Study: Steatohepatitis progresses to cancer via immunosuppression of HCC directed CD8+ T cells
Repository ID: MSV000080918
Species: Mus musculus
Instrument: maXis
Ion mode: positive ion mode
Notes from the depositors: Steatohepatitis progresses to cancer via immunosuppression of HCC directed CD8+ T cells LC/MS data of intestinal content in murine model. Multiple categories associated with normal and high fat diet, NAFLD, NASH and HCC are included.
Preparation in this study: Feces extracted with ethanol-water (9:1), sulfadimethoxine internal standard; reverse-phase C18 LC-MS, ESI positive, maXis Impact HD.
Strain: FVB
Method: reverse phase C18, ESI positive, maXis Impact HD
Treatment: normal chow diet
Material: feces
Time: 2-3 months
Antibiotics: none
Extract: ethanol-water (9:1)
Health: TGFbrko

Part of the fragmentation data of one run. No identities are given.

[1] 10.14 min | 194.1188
(97.0691 113)
(135.0401 111)
(151.0706 67)
(167.0709 49)
(168.9432 49)
(172.1969 111)
(172.9735 53)
(182.1117 81)
(191.1172 160)
(194.1179 1000)

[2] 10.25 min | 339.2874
(83.0824 60)
(137.1271 45)
(160.1250 52)
(177.1247 52)
(197.1121 50)
(226.1143 59)
(227.0435 67)
(247.1198 49)
(294.2339 109)
(313.2004 59)
(331.2155 226)
(337.1387 47)
(337.2676 364)
(339.2855 1000)

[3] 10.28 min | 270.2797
(85.0994 103)
(144.1333 107)
(205.0772 130)
(207.1166 118)
(211.2438 69)
(216.1270 84)
(270.2809 1000)

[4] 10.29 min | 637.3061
(337.0238 176)
(337.2343 59)
(393.0855 107)
(525.1789 88)
(581.2426 418)
(582.2435 112)
(635.4853 1000)
(637.3046 1000)

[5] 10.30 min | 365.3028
(95.0882 82)
(99.1150 55)
(145.0981 58)
(149.0187 75)
(181.1576 51)
(183.0229 58)
(196.9737 67)
(197.1228 55)
(235.0985 60)
(316.9916 55)
(324.2920 80)
(362.2456 67)
(363.3781 69)
(365.3055 1000)

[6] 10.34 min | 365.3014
(99.1163 169)
(157.1049 92)
(171.0312 127)
(190.9978 92)
(202.1231 135)
(217.1773 100)
(235.1701 92)
(261.1043 112)
(276.3454 146)
(300.1138 108)
(327.2386 108)
(363.1911 123)
(363.2826 292)
(365.3054 1000)

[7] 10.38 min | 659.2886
(163.1452 36)
(265.2520 78)
(311.2919 271)
(312.2727 26)
(312.2997 106)
(313.3065 35)
(402.2433 28)
(496.1542 28)
(551.3265 27)
(655.4559 34)
(656.4207 35)
(657.4208 27)
(657.4785 40)
(659.2919 1000)

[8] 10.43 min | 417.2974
(90.9774 46)
(123.0433 36)
(133.0989 38)
(137.0604 194)
(163.0749 62)
(164.1490 39)
(259.1657 57)
(304.2348 39)
(389.2616 37)
(399.2822 255)
(400.2873 45)
(400.3289 38)
(401.3389 75)
(417.2977 1000)

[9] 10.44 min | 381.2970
(171.0069 47)
(173.0190 41)
(185.0113 104)
(189.0057 86)
(203.0154 44)
(213.0492 86)
(339.1808 104)
(340.1908 53)
(357.1925 234)
(359.1797 48)
(378.7901 41)
(379.1839 46)
(379.3070 87)
(381.2940 1000)

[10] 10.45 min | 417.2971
(88.1109 47)
(90.0579 77)
(137.0580 175)
(138.0632 85)
(177.0907 83)
(189.1638 65)
(191.1163 60)
(372.2714 73)
(399.2886 212)
(400.2928 68)
(403.3598 65)
(404.2410 60)
(415.3285 105)
(417.2968 1000)

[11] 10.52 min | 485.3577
(90.9780 24)
(92.9766 24)
(197.0477 31)
(247.1719 25)
(314.2755 30)
(405.0728 35)
(443.2802 26)
(447.8546 28)
(451.3350 32)
(467.3774 26)
(482.3687 96)
(483.2507 32)
(483.3473 457)
(485.3564 1000)

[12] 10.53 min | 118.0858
(94.9427 56)
(118.0856 1000)

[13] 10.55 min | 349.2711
(79.0489 6)
(86.0961 5)
(179.1434 6)
(223.1326 5)
(291.8319 9)
(294.9523 6)
(305.2462 14)
(308.9995 7)
(311.1159 10)
(346.8971 9)
(347.2540 34)
(347.3461 13)
(349.2720 1000)

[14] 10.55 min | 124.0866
(123.0953 34)
(123.1119 78)
(123.9598 61)
(124.0399 283)
(124.0866 1000)

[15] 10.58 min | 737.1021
(378.2897 223)
(378.7920 83)
(381.2965 1000)
(382.3014 169)
(557.4432 231)
(557.9457 140)
(558.4490 70)

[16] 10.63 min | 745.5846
(184.0739 368)
(243.0206 212)
(267.2599 189)
(306.2726 189)
(381.3021 189)
(382.3057 271)
(387.2778 342)
(387.7742 311)
(388.2696 247)
(433.2490 204)
(566.4295 727)
(566.9318 1000)
(567.4296 457)
(567.9329 251)

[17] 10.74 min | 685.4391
(97.1028 689)
(121.1062 600)
(139.1082 667)
(146.0296 644)
(195.0724 844)
(308.1519 689)
(355.2664 600)
(409.2526 1000)
(419.0469 689)
(505.2942 644)
(505.3229 800)
(641.4611 600)
(661.4474 734)
(682.4666 755)

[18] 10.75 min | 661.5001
(85.9324 39)
(119.0870 37)
(230.0795 37)
(250.1169 43)
(327.0742 45)
(337.2336 650)
(338.2315 104)
(347.2559 167)
(498.4815 49)
(622.4694 42)
(658.4702 108)
(659.4486 48)
(659.4874 133)
(661.4985 1000)

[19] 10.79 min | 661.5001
(337.2357 513)
(338.2401 130)
(347.2563 75)
(348.2598 32)
(659.4636 24)
(659.5068 24)
(661.5010 1000)

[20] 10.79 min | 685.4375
(119.0843 36)
(165.1640 35)
(184.0726 57)
(189.0438 35)
(191.1457 35)
(203.1143 36)
(249.1389 35)
(340.2044 42)
(341.2454 46)
(390.2767 49)
(668.4352 40)
(668.5036 38)
(683.4256 59)
(685.4330 1000)

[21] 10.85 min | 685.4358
(96.0884 58)
(161.1296 52)
(201.1545 60)
(249.1935 48)
(294.1204 52)
(295.2403 48)
(351.1147 77)
(381.2917 79)
(503.8543 52)
(504.8631 55)
(566.8987 56)
(660.9836 53)
(682.5505 68)
(685.4354 1000)

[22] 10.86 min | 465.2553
(174.0894 122)
(190.1097 83)
(202.1224 248)
(212.1444 72)
(263.1200 124)
(331.1396 86)
(375.2118 229)
(401.2251 76)
(416.2388 164)
(417.2552 119)
(431.2671 236)
(432.2782 93)
(463.3045 74)
(465.2581 1000)

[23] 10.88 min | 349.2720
(83.0831 89)
(91.0541 107)
(95.0883 75)
(98.9866 128)
(143.0793 68)
(145.0791 71)
(158.9672 125)
(184.0710 117)
(231.1365 75)
(238.9824 68)
(277.9994 132)
(280.9034 128)
(303.7863 82)
(349.2692 1000)

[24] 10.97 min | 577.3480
(80.0598 90)
(109.1012 66)
(161.0264 68)
(169.1179 94)
(381.2759 66)
(438.0866 66)
(464.2361 78)
(467.3042 66)
(501.8326 82)
(530.7333 72)
(568.8739 76)
(575.3602 105)
(575.4637 88)
(577.3539 1000)

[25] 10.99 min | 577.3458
(123.1142 95)
(137.1323 129)
(174.1234 75)
(221.1596 100)
(237.1861 100)
(275.2253 95)
(417.2606 95)
(441.7258 92)
(454.2893 77)
(539.4416 103)
(574.5223 172)
(575.3525 132)
(575.3820 100)
(577.3535 1000)

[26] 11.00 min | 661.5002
(186.1289 16)
(273.1927 20)
(337.2387 49)
(338.2373 15)
(353.2293 18)
(363.2505 49)
(364.2468 25)
(522.4330 20)
(522.4830 53)
(524.5135 42)
(525.5054 15)
(551.3356 15)
(659.4901 34)
(661.4971 1000)

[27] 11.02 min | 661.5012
(135.1145 30)
(186.1211 33)
(337.2334 64)
(347.2580 36)
(363.2535 34)
(379.2364 35)
(495.2716 60)
(522.4826 114)
(524.5066 38)
(551.3335 32)
(658.4880 43)
(659.4437 64)
(659.4865 116)
(661.5008 1000)

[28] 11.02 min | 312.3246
(96.0883 92)
(114.0892 69)
(142.1748 131)
(214.8509 56)
(215.0317 75)
(240.8715 61)
(248.2396 58)
(265.2542 92)
(279.1629 61)
(292.0895 64)
(293.1350 94)
(294.1081 69)
(310.3089 328)
(312.3278 1000)

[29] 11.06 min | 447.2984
(127.0128 75)
(165.0928 165)
(172.1128 88)
(186.0928 81)
(202.1240 140)
(216.1357 143)
(230.1392 142)
(231.1486 362)
(376.2099 147)
(389.2240 165)
(428.3594 88)
(430.2721 127)
(445.3405 90)
(447.2981 1000)

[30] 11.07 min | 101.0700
(98.0061 695)
(101.0708 1000)

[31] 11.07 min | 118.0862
(116.9704 185)
(117.9597 178)
(118.0864 1000)
(118.1252 53)

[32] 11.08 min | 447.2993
(155.0133 100)
(174.0899 92)
(187.0981 181)
(203.1175 164)
(216.1376 170)
(230.1557 133)
(231.1506 181)
(232.1580 78)
(391.2389 105)
(400.2327 102)
(427.3607 149)
(429.3705 85)
(430.2739 153)
(447.2977 1000)

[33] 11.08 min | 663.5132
(252.2636 54)
(312.2887 50)
(337.2331 50)
(382.2637 52)
(495.2652 61)
(522.4890 499)
(524.5006 149)
(525.5095 54)
(592.4545 42)
(597.4089 43)
(661.4987 1000)
(663.5136 612)

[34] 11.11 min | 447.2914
(81.0679 39)
(165.0910 73)
(173.0998 54)
(188.0442 38)
(203.1096 44)
(205.9895 50)
(216.1367 44)
(303.2704 38)
(348.1991 53)
(376.2144 37)
(399.3796 41)
(445.3031 57)
(445.3665 48)
(447.2869 1000)

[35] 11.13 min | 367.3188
(81.0710 51)
(109.0994 61)
(119.0846 68)
(179.1447 48)
(182.9938 51)
(207.0092 78)
(226.9536 51)
(274.2580 61)
(283.0883 56)
(305.2559 86)
(323.0036 61)
(327.0655 63)
(365.2998 208)
(367.3198 1000)

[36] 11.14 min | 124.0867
(115.9643 43)
(124.0864 1000)

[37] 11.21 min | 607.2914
(184.0741 85)
(204.1970 85)
(310.1399 79)
(431.1848 75)
(460.2284 83)
(461.2438 75)
(473.2282 158)
(505.2108 73)
(547.2662 200)
(571.4760 77)
(604.3524 97)
(605.4028 192)
(605.4677 73)
(607.2917 1000)

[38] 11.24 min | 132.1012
(86.0951 1000)
(109.0136 86)
(110.0151 102)
(132.1001 605)

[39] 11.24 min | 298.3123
(95.0858 47)
(111.1150 54)
(159.0275 51)
(165.1337 103)
(201.1018 49)
(241.1251 60)
(243.2173 62)
(279.0997 28)
(298.3086 1000)

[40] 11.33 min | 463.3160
(99.0789 52)
(163.0986 50)
(174.9924 58)
(202.1281 50)
(210.1487 63)
(257.0464 50)
(257.1099 65)
(273.2014 56)
(273.2654 60)
(292.9796 50)
(367.2542 52)
(403.2419 58)
(449.1978 63)
(463.3161 1000)

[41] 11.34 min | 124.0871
(107.0607 47)
(124.0869 1000)

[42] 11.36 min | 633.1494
(216.1412 14)
(225.0627 19)
(299.0655 13)
(301.0608 19)
(371.0953 12)
(373.1060 15)
(374.0981 16)
(494.4916 19)
(630.4270 19)
(630.5167 13)
(631.3751 11)
(631.4464 16)
(631.5163 18)
(633.1487 1000)

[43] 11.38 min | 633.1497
(216.1328 24)
(225.0423 15)
(226.0470 15)
(355.0675 15)
(371.1082 19)
(373.1004 19)
(447.1198 30)
(540.0730 16)
(630.4320 21)
(631.3496 15)
(631.4625 29)
(631.5036 26)
(631.5441 14)
(633.1483 1000)

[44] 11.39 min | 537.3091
(115.9625 49)
(207.1115 53)
(208.1404 53)
(245.1174 57)
(254.0993 57)
(270.2838 76)
(275.1248 55)
(280.2588 61)
(283.2887 104)
(312.1753 57)
(385.3553 51)
(436.2783 51)
(534.4237 57)
(537.3091 1000)

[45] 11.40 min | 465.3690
(150.1371 37)
(153.9659 25)
(176.1196 44)
(205.9150 25)
(216.1423 39)
(264.9616 25)
(290.2448 28)
(291.2029 36)
(363.1458 27)
(377.2171 33)
(403.3460 26)
(412.1044 33)
(463.3525 448)
(465.3673 1000)

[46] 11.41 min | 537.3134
(139.0789 123)
(157.9703 91)
(181.1214 102)
(193.1151 102)
(210.0917 112)
(253.1390 91)
(264.2689 130)
(282.2815 179)
(300.2907 305)
(301.2647 105)
(534.2593 133)
(534.5198 102)
(535.3362 284)
(537.3057 1000)

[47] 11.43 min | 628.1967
(223.0637 357)
(225.0416 333)
(279.2427 229)
(285.0098 486)
(286.0062 181)
(355.0697 853)
(356.0684 186)
(359.0474 200)
(371.1010 1000)
(372.1037 305)
(445.1263 300)
(447.1107 171)
(476.7796 219)
(625.3742 171)

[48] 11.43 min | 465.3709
(162.0344 12)
(177.0975 11)
(211.0006 12)
(241.2171 13)
(418.1777 11)
(422.2409 12)
(425.3452 13)
(433.1214 11)
(433.3438 19)
(445.3684 11)
(463.3156 116)
(463.3501 246)
(463.8489 11)
(465.3695 1000)

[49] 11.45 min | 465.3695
(122.0612 18)
(163.1469 12)
(167.9940 19)
(184.1345 16)
(206.1230 16)
(242.2590 18)
(327.1406 29)
(400.2371 12)
(429.3371 18)
(435.3770 16)
(446.2063 14)
(462.3957 16)
(463.3481 173)
(465.3688 1000)

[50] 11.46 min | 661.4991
(117.0888 20)
(149.0681 18)
(184.0735 32)
(195.1052 25)
(204.0464 18)
(215.0814 18)
(313.6853 18)
(337.1282 22)
(405.1655 22)
(583.2090 22)
(658.4767 44)
(659.4207 22)
(659.4907 34)
(661.5016 1000)

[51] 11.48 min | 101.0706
(93.0588 99)
(101.0699 1000)

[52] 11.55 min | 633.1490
(136.1133 102)
(269.1530 84)
(279.2313 91)
(339.1155 86)
(448.1283 84)
(463.3571 86)
(494.5136 89)
(591.1948 89)
(599.4492 86)
(617.4774 84)
(630.4486 104)
(630.5013 97)
(631.4740 112)
(633.1484 1000)

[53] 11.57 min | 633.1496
(157.0826 72)
(184.9019 80)
(191.1725 72)
(225.0630 72)
(269.1172 77)
(337.1836 99)
(350.2180 72)
(372.1123 75)
(457.3641 77)
(616.4235 77)
(616.4702 109)
(617.3759 83)
(631.4382 208)
(633.1491 1000)

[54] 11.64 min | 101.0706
(98.0048 122)
(101.0696 1000)

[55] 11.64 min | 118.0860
(76.9292 94)
(118.0857 1000)

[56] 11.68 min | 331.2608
(91.0532 100)
(137.1250 104)
(149.1273 143)
(207.1185 95)
(240.2675 121)
(283.2672 113)
(284.8230 121)
(286.8907 104)
(290.7076 139)
(291.8822 95)
(311.3095 139)
(313.1092 91)
(329.2668 100)
(331.2569 1000)

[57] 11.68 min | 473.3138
(216.1347 144)
(249.0706 132)
(272.1698 132)
(305.1335 204)
(341.2663 140)
(361.1908 568)
(364.1263 140)
(364.2012 128)
(416.2390 192)
(427.3328 148)
(431.2497 184)
(471.3218 252)
(471.3812 180)
(473.3169 1000)

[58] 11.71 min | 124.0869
(78.0195 68)
(124.0864 1000)

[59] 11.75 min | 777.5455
(126.0249 95)
(184.0724 146)
(252.0970 67)
(296.9940 65)
(337.0999 59)
(349.2722 73)
(365.2651 97)
(391.2775 81)
(435.2701 117)
(480.2782 141)
(481.2857 79)
(653.2730 61)
(765.7690 61)
(777.5477 1000)

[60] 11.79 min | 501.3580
(107.0842 42)
(148.0089 119)
(166.0225 47)
(228.9403 41)
(293.1597 41)
(385.2409 49)
(419.2375 45)
(443.3389 45)
(458.2866 42)
(493.8535 47)
(498.4110 56)
(499.3546 41)
(499.4264 41)
(501.3546 1000)

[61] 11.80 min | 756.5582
(184.0735 73)
(203.1834 19)
(205.1231 22)
(447.2546 25)
(464.3065 20)
(487.3310 21)
(502.3481 28)
(503.3582 22)
(534.8629 19)
(581.4985 18)
(612.3338 21)
(748.2934 19)
(753.5041 51)
(756.5583 1000)

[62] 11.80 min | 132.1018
(85.9403 51)
(86.0952 1000)
(121.9645 77)
(132.1032 793)

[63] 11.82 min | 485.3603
(151.0820 27)
(220.9206 26)
(237.1644 21)
(278.2957 29)
(326.2873 22)
(329.1588 23)
(415.3071 20)
(441.3877 21)
(455.9627 21)
(463.7437 25)
(483.2310 21)
(483.3412 72)
(483.3698 54)
(485.3605 1000)

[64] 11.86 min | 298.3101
(87.9700 94)
(183.0128 83)
(184.8932 69)
(186.1273 73)
(192.9186 97)
(232.9867 83)
(237.1091 80)
(245.1528 56)
(253.9063 59)
(254.1374 101)
(274.1795 73)
(279.2315 66)
(298.3068 1000)

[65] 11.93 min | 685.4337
(133.0890 45)
(137.1373 46)
(184.0703 60)
(252.1897 45)
(279.2278 51)
(392.2996 49)
(548.5016 59)
(549.5144 76)
(674.4573 46)
(682.4865 46)
(682.5183 54)
(682.5908 54)
(683.5194 56)
(685.4360 1000)

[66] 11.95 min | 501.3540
(149.0578 61)
(193.0680 52)
(265.2487 59)
(282.2768 56)
(284.8132 80)
(286.1921 80)
(375.2849 183)
(386.3186 54)
(476.3882 56)
(483.3820 66)
(498.3883 66)
(499.2960 85)
(499.4244 63)
(501.3498 1000)

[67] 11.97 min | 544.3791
(131.0843 57)
(172.0744 51)
(175.1124 59)
(179.0687 59)
(201.1155 258)
(202.1126 118)
(206.0228 54)
(216.1400 1000)
(217.1444 187)
(234.1494 83)
(284.2946 62)
(395.4501 47)
(541.5324 84)
(544.3757 93)

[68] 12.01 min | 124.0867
(119.9572 11)
(124.0874 1000)

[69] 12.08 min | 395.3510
(81.0676 62)
(121.1021 68)
(177.1283 62)
(195.0665 71)
(216.1522 77)
(221.2365 85)
(351.8251 82)
(354.2750 71)
(355.1478 65)
(356.1822 68)
(359.3007 68)
(393.2059 159)
(393.2601 91)
(395.3474 1000)

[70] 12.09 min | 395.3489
(112.0744 55)
(202.1302 49)
(207.1620 45)
(216.9934 45)
(267.0879 49)
(275.1341 57)
(354.3679 47)
(361.3529 63)
(364.2072 65)
(375.7479 49)
(379.3126 49)
(384.7581 49)
(393.3005 72)
(395.3485 1000)

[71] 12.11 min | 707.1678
(224.0578 21)
(227.0386 15)
(268.9829 22)
(299.0638 17)
(301.0579 17)
(355.0650 15)
(356.0720 22)
(357.0661 17)
(371.1112 28)
(372.1117 15)
(447.1194 16)
(704.5921 13)
(705.4631 15)
(707.1671 1000)

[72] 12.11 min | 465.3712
(160.0743 65)
(173.1306 71)
(231.2005 71)
(252.8916 65)
(282.2730 73)
(299.6921 73)
(363.1486 90)
(395.3553 99)
(399.2513 65)
(447.3872 65)
(462.3217 68)
(462.4283 85)
(463.3612 585)
(465.3700 1000)

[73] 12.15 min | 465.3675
(95.0829 72)
(157.1066 103)
(172.0737 95)
(178.1587 83)
(201.1062 69)
(204.0670 77)
(295.0914 69)
(333.8648 72)
(395.3651 103)
(439.8462 72)
(462.3629 92)
(462.4469 72)
(463.3535 453)
(465.3682 1000)

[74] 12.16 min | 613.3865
(193.0363 25)
(237.2169 32)
(325.1409 37)
(398.2684 27)
(400.2788 28)
(415.3544 27)
(509.7498 27)
(553.3629 27)
(571.3839 27)
(608.2416 28)
(611.3575 26)
(611.4883 30)
(611.5367 27)
(613.3885 1000)

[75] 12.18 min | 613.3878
(116.0336 25)
(247.1129 23)
(279.2356 33)
(319.2210 25)
(337.1922 22)
(348.1730 22)
(398.2675 31)
(567.3468 22)
(572.4029 28)
(592.4489 28)
(611.4172 55)
(611.4850 37)
(611.5302 39)
(613.3869 1000)

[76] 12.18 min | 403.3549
(83.0857 65)
(97.0987 77)
(111.1152 81)
(123.0426 481)
(124.0333 68)
(124.0492 106)
(193.1208 71)
(207.1408 58)
(221.1512 65)
(335.0276 65)
(361.3046 71)
(391.2463 119)
(401.2669 58)
(403.3501 1000)

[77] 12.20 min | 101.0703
(89.0002 136)
(101.0701 1000)

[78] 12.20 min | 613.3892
(204.0977 57)
(217.1861 45)
(254.1471 43)
(264.0502 46)
(296.1321 46)
(311.1825 40)
(399.2247 50)
(424.2414 46)
(508.4347 55)
(571.3691 46)
(611.4312 103)
(611.5799 83)
(611.8695 49)
(613.3875 1000)

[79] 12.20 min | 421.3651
(83.0850 729)
(95.0845 750)
(127.1428 729)
(149.0260 312)
(167.0733 1000)
(191.1828 479)
(202.9842 521)
(219.9747 479)
(224.0864 437)
(321.1632 437)
(335.1353 375)
(361.2355 417)
(419.3540 916)
(419.3943 458)

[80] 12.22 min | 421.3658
(83.0833 56)
(85.0927 85)
(128.1544 58)
(149.0220 122)
(149.1314 58)
(171.1148 74)
(195.0633 63)
(213.1636 90)
(221.0532 63)
(270.2333 74)
(293.1726 61)
(365.3211 69)
(402.7546 71)
(421.3637 1000)

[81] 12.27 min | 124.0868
(82.0637 15)
(124.0875 1000)

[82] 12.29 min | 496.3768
(173.0818 99)
(186.0951 41)
(188.1065 51)
(201.1149 286)
(216.1386 1000)
(217.1411 80)
(489.7990 41)
(496.3757 104)

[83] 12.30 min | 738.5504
(140.1068 34)
(285.1056 35)
(293.2169 44)
(306.2749 76)
(375.3760 37)
(426.2719 37)
(459.2415 34)
(462.2742 42)
(615.4069 44)
(717.4791 36)
(735.5100 49)
(736.4865 41)
(736.6021 54)
(738.5483 1000)

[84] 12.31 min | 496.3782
(172.0739 101)
(186.0938 51)
(201.1149 290)
(202.1174 51)
(216.1373 1000)
(217.1414 88)

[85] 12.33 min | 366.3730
(85.0998 109)
(97.0971 195)
(114.0902 109)
(149.1363 141)
(168.8898 117)
(197.1277 98)
(231.0987 98)
(266.2871 105)
(298.1305 137)
(325.3217 102)
(327.3564 109)
(338.2729 102)
(364.2780 82)
(366.3751 1000)

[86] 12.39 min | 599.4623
(101.0704 74)
(156.0697 72)
(192.1725 74)
(201.1190 63)
(219.1399 72)
(263.2415 87)
(292.1127 74)
(318.6627 69)
(319.2320 190)
(424.2891 69)
(596.4443 81)
(597.4435 217)
(597.4872 89)
(599.4624 1000)

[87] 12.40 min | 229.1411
(90.9755 114)
(115.9639 67)
(160.9179 45)
(163.0987 55)
(175.0991 76)
(184.8871 188)
(187.0884 45)
(187.9780 64)
(229.1409 1000)

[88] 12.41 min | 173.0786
(128.1070 137)
(130.0594 146)
(133.0719 98)
(147.0578 117)
(173.0783 1000)

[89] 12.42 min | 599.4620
(85.0942 53)
(179.1786 62)
(194.9413 58)
(216.1359 68)
(219.1853 64)
(236.2122 68)
(251.1547 60)
(319.2188 76)
(431.8714 72)
(596.3339 58)
(596.9124 113)
(597.3630 91)
(597.4626 119)
(599.4630 1000)

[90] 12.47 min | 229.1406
(98.0611 77)
(129.9700 87)
(130.0642 67)
(148.0841 103)
(165.9569 61)
(173.1067 83)
(181.0067 64)
(181.9690 77)
(184.0616 83)
(184.8417 125)
(184.8827 51)
(186.8863 64)
(186.9643 54)
(229.1427 1000)

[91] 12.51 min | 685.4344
(111.1203 71)
(175.1336 79)
(204.1537 76)
(277.2184 71)
(284.8153 94)
(285.0115 71)
(299.2032 74)
(498.8152 74)
(547.8554 76)
(667.1838 76)
(683.4236 138)
(683.4857 148)
(683.8674 118)
(685.4351 1000)
